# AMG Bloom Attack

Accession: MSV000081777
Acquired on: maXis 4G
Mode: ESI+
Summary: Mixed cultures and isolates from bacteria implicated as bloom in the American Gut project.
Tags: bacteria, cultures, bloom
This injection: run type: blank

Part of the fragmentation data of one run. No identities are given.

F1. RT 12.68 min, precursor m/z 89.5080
87.004   999; 86.010   47

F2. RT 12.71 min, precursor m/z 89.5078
87.005   999; 86.008   58; 78.002   31

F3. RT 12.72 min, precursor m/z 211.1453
211.146   999; 98.058   147; 154.076   131; 165.984   114; 170.922   97; 185.030   88; 131.936   78; 200.975   71; 86.099   69; 183.151   69; 167.149   67; 190.012   67; 114.092   64; 168.946   62

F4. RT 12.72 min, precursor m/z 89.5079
87.005   999; 86.007   83; 78.000   46

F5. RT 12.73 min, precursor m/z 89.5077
87.004   999; 77.999   91; 86.008   48; 86.982   38

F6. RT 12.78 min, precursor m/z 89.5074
87.005   999; 78.001   72; 86.008   46; 82.993   42; 88.005   33

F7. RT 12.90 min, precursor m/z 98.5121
96.011   999; 87.003   605; 95.013   235; 77.998   223; 90.949   115

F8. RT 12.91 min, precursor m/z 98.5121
87.003   999; 96.009   719; 97.008   70; 95.010   67

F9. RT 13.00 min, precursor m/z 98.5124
87.004   999; 96.008   945; 97.008   255; 95.013   163; 92.964   115; 78.001   93; 86.005   77

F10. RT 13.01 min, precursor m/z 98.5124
96.010   999; 87.005   429; 95.010   134
